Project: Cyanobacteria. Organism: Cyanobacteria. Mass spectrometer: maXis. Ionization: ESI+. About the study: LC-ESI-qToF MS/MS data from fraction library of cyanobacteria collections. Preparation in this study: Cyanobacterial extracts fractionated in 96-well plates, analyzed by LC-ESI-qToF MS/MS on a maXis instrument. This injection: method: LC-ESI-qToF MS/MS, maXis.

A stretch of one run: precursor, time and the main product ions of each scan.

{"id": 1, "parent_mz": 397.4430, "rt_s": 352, "data": [[169.082,39],[212.140,26],[225.176,25],[226.151,28],[258.068,25],[267.200,25],[291.068,25],[295.188,100],[297.200,25],[317.206,46],[318.205,30],[379.284,39],[394.326,54],[395.330,75]]}

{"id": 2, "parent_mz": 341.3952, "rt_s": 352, "data": [[161.134,22],[179.002,18],[187.140,26],[209.139,20],[221.225,19],[286.122,19],[289.099,20],[298.935,25],[299.156,60],[302.870,22],[303.064,18],[326.218,20],[339.197,20],[339.251,100]]}

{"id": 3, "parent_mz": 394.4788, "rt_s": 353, "data": [[113.020,57],[197.114,66],[211.123,57],[214.141,66],[231.085,62],[255.150,73],[261.120,60],[266.959,66],[295.189,66],[305.254,58],[317.213,100],[318.206,91],[329.197,57],[337.191,58]]}

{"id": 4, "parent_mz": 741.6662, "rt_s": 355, "data": [[351.241,55],[362.932,65],[380.870,41],[409.210,80],[410.213,61],[440.191,42],[527.233,41],[552.133,42],[558.261,66],[606.865,45],[624.795,42],[642.318,100],[654.852,42],[739.546,47]]}

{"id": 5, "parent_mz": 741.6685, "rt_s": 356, "data": [[138.053,20],[139.056,18],[210.964,28],[238.081,18],[312.159,26],[314.154,22],[351.254,27],[355.164,31],[379.280,18],[409.211,100],[410.211,50],[557.261,47],[558.269,31],[642.313,31]]}

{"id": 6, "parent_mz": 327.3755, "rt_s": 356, "data": [[131.069,65],[132.090,61],[177.113,79],[258.073,75],[267.196,89],[271.057,100],[274.040,79],[286.276,63],[286.309,86],[288.313,72],[304.898,82],[307.269,84],[325.086,68],[325.233,81]]}

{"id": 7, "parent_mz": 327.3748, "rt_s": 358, "data": [[137.134,45],[143.083,39],[173.131,45],[215.172,42],[219.092,52],[254.191,44],[267.267,68],[280.911,36],[285.084,38],[285.278,100],[286.309,39],[297.130,61],[307.202,37],[325.157,75]]}

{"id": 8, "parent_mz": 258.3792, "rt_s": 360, "data": [[123.121,16],[147.119,14],[172.971,12],[173.047,12],[176.956,12],[178.973,11],[219.093,14],[225.144,13],[240.268,14],[252.865,10],[256.090,16],[256.263,24],[256.297,100]]}

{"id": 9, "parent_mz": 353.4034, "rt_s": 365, "data": [[160.131,64],[166.937,76],[177.078,93],[207.116,64],[218.180,64],[233.190,91],[267.136,71],[267.949,72],[298.946,65],[299.969,78],[308.913,65],[312.849,71],[331.303,88],[351.257,100]]}

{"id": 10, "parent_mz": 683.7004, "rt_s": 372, "data": [[244.948,68],[271.154,100],[301.142,54],[325.226,51],[371.156,58],[372.714,62],[385.229,54],[414.883,54],[453.971,51],[484.896,56],[499.366,57],[537.319,58],[597.340,60],[681.292,54]]}

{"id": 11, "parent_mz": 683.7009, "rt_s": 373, "data": [[174.025,78],[202.073,94],[207.113,80],[229.103,78],[232.118,82],[287.147,88],[333.040,90],[348.176,82],[362.921,96],[413.279,100],[437.237,86],[597.320,84],[620.911,92],[658.421,82]]}

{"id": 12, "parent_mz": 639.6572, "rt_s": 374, "data": [[169.975,44],[204.109,49],[220.933,45],[226.948,100],[248.151,44],[271.974,53],[301.139,62],[359.023,44],[359.221,45],[360.218,48],[409.027,53],[481.157,47],[527.357,52],[637.472,68]]}

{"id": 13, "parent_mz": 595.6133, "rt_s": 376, "data": [[233.190,18],[301.137,27],[317.112,100],[318.117,23],[319.224,32],[320.226,24],[399.915,18],[467.179,19],[508.976,17],[509.093,19],[510.288,18],[563.356,18],[592.428,19],[593.441,18]]}

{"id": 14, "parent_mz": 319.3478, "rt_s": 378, "data": [[109.099,56],[133.083,100],[133.102,83],[143.080,73],[151.097,63],[247.199,67],[255.897,62],[259.952,65],[261.205,73],[275.190,68],[279.059,65],[297.102,60],[299.174,78],[317.203,81]]}

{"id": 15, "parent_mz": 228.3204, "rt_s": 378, "data": [[56.082,38],[129.140,40],[143.993,41],[145.017,45],[148.966,41],[149.132,90],[151.148,42],[163.939,48],[175.149,44],[186.952,100],[189.118,54],[193.157,43],[195.111,43],[197.120,42]]}

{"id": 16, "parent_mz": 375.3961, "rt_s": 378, "data": [[99.045,82],[123.113,67],[136.922,93],[151.094,95],[155.060,70],[193.153,72],[221.935,77],[247.130,75],[256.139,81],[301.159,100],[306.268,75],[319.235,72],[371.215,74],[373.279,68]]}

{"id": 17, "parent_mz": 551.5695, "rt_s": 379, "data": [[157.104,94],[199.096,90],[262.167,94],[269.964,86],[271.150,86],[287.157,100],[347.161,92],[353.287,90],[382.062,100],[418.891,94],[441.025,90],[469.273,90],[479.257,84],[533.247,84]]}

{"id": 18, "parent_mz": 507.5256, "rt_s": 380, "data": [[131.008,56],[141.051,52],[155.070,100],[207.091,36],[215.082,41],[244.118,42],[259.116,37],[265.160,44],[421.216,80],[465.303,41],[488.313,36],[504.267,39],[505.331,47],[505.376,50]]}

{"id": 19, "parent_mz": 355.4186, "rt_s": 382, "data": [[353.266,100]]}

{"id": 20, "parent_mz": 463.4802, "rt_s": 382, "data": [[127.036,51],[157.067,49],[178.140,50],[215.088,52],[243.165,59],[274.129,47],[287.139,49],[290.700,52],[296.038,55],[326.893,47],[333.140,48],[340.172,61],[377.202,100],[460.467,58]]}

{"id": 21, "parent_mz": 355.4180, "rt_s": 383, "data": [[353.266,100]]}

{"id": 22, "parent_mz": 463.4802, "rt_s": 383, "data": [[157.080,100],[163.084,93],[213.056,82],[218.093,96],[290.826,79],[295.066,75],[377.192,100],[378.183,77],[395.350,84],[397.295,79],[403.135,86],[419.161,91],[420.245,95],[461.411,79]]}

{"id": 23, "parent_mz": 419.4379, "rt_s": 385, "data": [[154.081,71],[175.030,80],[199.095,91],[204.964,75],[266.910,89],[275.188,75],[295.194,77],[331.228,100],[338.152,80],[353.205,80],[355.283,89],[358.144,71],[376.216,75],[411.403,98]]}

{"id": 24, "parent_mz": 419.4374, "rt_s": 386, "data": [[112.050,44],[209.020,33],[247.109,38],[266.114,41],[281.155,34],[282.866,41],[293.135,100],[303.333,34],[319.232,39],[340.884,38],[355.291,41],[355.914,36],[363.105,34],[376.923,30]]}

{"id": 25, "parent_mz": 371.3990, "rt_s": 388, "data": [[133.088,26],[139.075,20],[141.072,24],[151.950,17],[155.106,17],[157.117,17],[165.096,31],[227.127,100],[228.129,25],[235.058,18],[276.196,17],[301.185,20],[368.063,23],[369.262,46]]}

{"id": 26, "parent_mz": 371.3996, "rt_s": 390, "data": [[99.049,18],[109.101,15],[114.089,16],[121.071,19],[122.093,17],[131.033,16],[158.963,31],[227.125,57],[247.080,15],[257.006,15],[295.190,15],[369.166,21],[369.255,100],[369.305,24]]}

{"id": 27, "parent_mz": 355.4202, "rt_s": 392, "data": [[353.266,100]]}

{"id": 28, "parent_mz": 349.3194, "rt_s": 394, "data": [[113.131,12],[114.136,11],[125.133,14],[127.151,9],[151.096,77],[270.312,38],[271.313,15],[272.316,10],[274.979,11],[331.283,11],[332.285,14],[333.300,100],[334.303,29],[335.301,11]]}

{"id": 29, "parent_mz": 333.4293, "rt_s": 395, "data": [[107.069,5],[108.112,7],[113.128,8],[117.021,5],[121.090,5],[133.085,31],[151.096,100],[152.100,13],[153.101,6],[180.147,5],[247.130,6],[258.276,7],[314.982,5],[331.285,5]]}

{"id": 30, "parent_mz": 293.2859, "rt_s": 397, "data": [[113.084,25],[124.106,25],[149.025,57],[160.132,100],[181.050,42],[188.948,30],[211.099,25],[214.079,27],[226.945,29],[247.087,25],[273.921,26],[291.136,28],[291.192,71],[291.225,51]]}

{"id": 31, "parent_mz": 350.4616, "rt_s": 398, "data": [[110.076,7],[113.131,6],[127.149,13],[133.083,7],[134.994,8],[151.096,100],[165.097,7],[270.314,6],[274.089,7],[283.157,9],[288.336,6],[333.300,63],[334.304,28],[334.363,7]]}

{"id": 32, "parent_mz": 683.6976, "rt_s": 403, "data": [[158.964,13],[355.281,100],[355.346,7],[356.287,10],[356.897,6],[439.233,6],[443.803,6],[481.918,6],[532.355,7],[546.888,7],[608.775,6],[620.953,8],[637.398,6],[642.826,6]]}

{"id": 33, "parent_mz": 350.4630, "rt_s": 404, "data": [[113.130,9],[121.066,7],[131.877,6],[133.084,8],[151.096,100],[152.099,10],[183.209,5],[228.225,6],[271.256,6],[329.679,7],[333.299,85],[334.300,33],[334.350,6],[335.313,14]]}

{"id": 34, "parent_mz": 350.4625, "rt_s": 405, "data": [[113.130,5],[127.148,12],[133.084,19],[151.096,100],[152.100,11],[153.101,8],[183.206,7],[195.136,6],[204.140,5],[270.320,5],[333.299,82],[333.363,5],[334.299,24],[335.299,7]]}

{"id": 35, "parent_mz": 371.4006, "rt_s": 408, "data": [[97.965,42],[143.090,40],[147.114,51],[162.900,36],[201.985,39],[209.045,40],[324.321,40],[329.169,44],[329.242,64],[332.223,41],[341.375,38],[351.250,48],[352.277,41],[369.256,100]]}

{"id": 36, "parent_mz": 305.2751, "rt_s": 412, "data": [[111.116,67],[112.119,10],[127.007,13],[127.110,10],[163.152,12],[175.113,9],[181.037,10],[199.168,100],[200.171,20],[221.151,10],[249.919,9],[261.092,14],[264.230,10],[284.134,9]]}

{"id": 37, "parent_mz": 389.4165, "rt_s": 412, "data": [[114.114,4],[151.097,6],[164.923,5],[251.952,4],[261.192,5],[307.111,5],[309.202,100],[309.693,5],[310.207,24],[311.203,7],[333.293,8],[370.187,5],[371.172,7],[378.232,6]]}

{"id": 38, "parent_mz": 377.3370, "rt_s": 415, "data": [[112.121,4],[133.083,3],[151.091,3],[195.074,3],[195.122,15],[196.127,3],[219.074,4],[249.092,3],[268.194,3],[309.203,100],[310.206,24],[311.212,5],[375.219,5],[375.250,6]]}

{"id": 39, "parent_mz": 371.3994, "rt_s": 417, "data": [[137.061,8],[195.058,8],[195.123,17],[226.949,9],[233.053,10],[236.911,8],[279.182,9],[309.202,29],[310.207,27],[311.212,16],[332.891,8],[351.146,10],[361.157,10],[369.296,100]]}

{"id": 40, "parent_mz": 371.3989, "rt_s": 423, "data": [[188.913,7],[189.047,7],[206.985,6],[216.921,8],[226.946,7],[319.303,7],[329.203,5],[330.171,5],[353.265,6],[361.832,6],[368.379,7],[369.226,5],[369.296,100]]}

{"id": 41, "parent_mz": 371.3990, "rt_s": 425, "data": [[186.919,6],[241.869,6],[293.240,5],[334.364,5],[351.274,5],[368.284,5],[369.296,100],[369.348,4],[369.654,5]]}

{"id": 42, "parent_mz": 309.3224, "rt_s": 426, "data": [[111.037,71],[149.024,100],[151.136,65],[158.950,68],[237.186,78],[247.081,69],[248.977,72],[260.116,81],[261.074,60],[267.941,82],[285.267,66],[290.198,74],[292.964,72],[307.199,68]]}

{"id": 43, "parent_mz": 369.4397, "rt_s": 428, "data": [[131.035,42],[183.114,38],[201.100,37],[226.974,38],[234.074,37],[234.095,36],[288.916,35],[298.278,36],[301.138,35],[305.184,35],[309.203,81],[310.210,100],[329.171,39],[367.281,92]]}

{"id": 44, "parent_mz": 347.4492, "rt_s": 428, "data": [[107.068,6],[131.033,6],[133.085,6],[134.092,5],[151.096,100],[183.211,8],[186.131,7],[241.218,6],[271.260,6],[327.300,6],[333.300,51],[334.311,7],[345.148,7],[345.285,7]]}

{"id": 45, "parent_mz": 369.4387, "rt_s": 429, "data": [[141.165,30],[142.090,46],[174.896,34],[182.116,39],[222.188,30],[293.827,35],[302.714,34],[309.204,44],[311.070,42],[324.169,42],[331.820,35],[345.119,34],[351.883,42],[367.280,100]]}

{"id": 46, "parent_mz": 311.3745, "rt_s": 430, "data": [[111.115,6],[113.095,5],[125.134,5],[133.080,5],[143.031,7],[151.108,5],[201.111,6],[300.016,5],[303.133,5],[308.245,8],[308.759,7],[309.130,5],[309.204,100],[309.246,12]]}

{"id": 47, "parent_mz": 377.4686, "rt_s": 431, "data": [[84.097,19],[107.068,17],[133.085,31],[137.016,20],[175.062,18],[195.068,29],[195.121,100],[196.127,17],[221.228,17],[235.101,17],[243.945,17],[311.262,42],[312.254,19],[317.245,20]]}

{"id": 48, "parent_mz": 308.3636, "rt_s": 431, "data": [[131.000,66],[177.127,49],[251.187,56],[271.275,59],[272.203,66],[289.270,100],[306.158,54]]}

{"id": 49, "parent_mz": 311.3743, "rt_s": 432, "data": [[71.993,8],[156.097,6],[173.122,8],[182.122,7],[201.131,8],[221.150,10],[226.875,8],[253.191,6],[275.334,6],[284.170,7],[308.749,23],[309.202,100],[309.246,6],[309.759,7]]}

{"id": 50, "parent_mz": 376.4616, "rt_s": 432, "data": [[133.086,55],[137.027,29],[157.048,27],[195.068,28],[195.122,100],[235.153,37],[279.174,26],[303.102,31],[311.259,57],[314.177,27],[319.141,30],[359.132,34],[373.317,26],[374.235,72]]}

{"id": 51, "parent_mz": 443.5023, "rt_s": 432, "data": [[175.218,53],[177.085,55],[260.927,56],[311.254,100],[327.150,55],[327.222,85],[356.284,51],[365.267,53],[374.032,53],[395.212,54],[409.244,53],[441.262,54],[441.293,68],[441.770,68]]}

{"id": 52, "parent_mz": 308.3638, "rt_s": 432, "data": [[131.005,27],[140.072,47],[149.101,45],[164.113,48],[179.015,46],[220.176,50],[233.235,40],[238.906,30],[253.186,28],[289.204,30],[289.273,100],[289.888,30],[290.281,53]]}

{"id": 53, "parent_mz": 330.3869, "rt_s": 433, "data": [[133.084,30],[151.096,100],[183.212,10],[189.040,5],[259.079,5],[260.211,6],[266.144,5],[287.312,6],[301.211,6],[308.244,10],[313.092,5],[317.671,5],[328.201,10],[328.321,6]]}

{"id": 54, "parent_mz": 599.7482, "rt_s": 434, "data": [[208.027,5],[266.947,8],[276.160,5],[309.200,18],[310.205,14],[311.204,8],[311.255,100],[312.212,5],[312.258,36],[312.354,8],[313.261,6],[355.277,8],[357.299,6],[471.219,6]]}

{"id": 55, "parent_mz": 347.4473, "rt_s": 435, "data": [[89.056,6],[133.086,15],[141.165,7],[145.019,7],[150.866,7],[151.097,100],[179.029,6],[183.208,11],[234.894,7],[265.181,6],[301.135,6],[331.249,5],[333.298,35],[345.235,6]]}

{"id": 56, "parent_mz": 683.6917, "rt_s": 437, "data": [[355.282,100],[356.281,20]]}

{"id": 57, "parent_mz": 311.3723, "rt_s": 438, "data": [[147.123,31],[161.091,28],[185.777,29],[186.130,26],[219.089,23],[225.091,23],[226.951,25],[237.114,24],[243.948,24],[267.885,27],[290.279,27],[291.270,19],[309.123,26],[309.200,100]]}

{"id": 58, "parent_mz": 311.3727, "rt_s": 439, "data": [[105.069,34],[111.979,41],[143.032,32],[181.083,33],[209.146,46],[226.954,31],[250.139,34],[269.264,43],[271.319,44],[275.121,35],[277.174,34],[293.178,31],[309.158,33],[309.204,100]]}

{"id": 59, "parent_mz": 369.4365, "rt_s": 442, "data": [[143.084,77],[209.967,77],[225.147,75],[239.870,91],[289.222,69],[306.337,69],[306.912,78],[327.191,80],[327.234,65],[330.297,71],[353.163,85],[355.058,69],[367.288,100],[367.882,91]]}

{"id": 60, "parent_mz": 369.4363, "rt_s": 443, "data": [[111.038,63],[132.991,68],[136.070,65],[151.110,72],[166.087,100],[194.130,68],[331.264,69],[345.975,72],[349.311,71],[350.100,62],[350.282,72],[367.207,71],[367.298,71],[367.676,100]]}
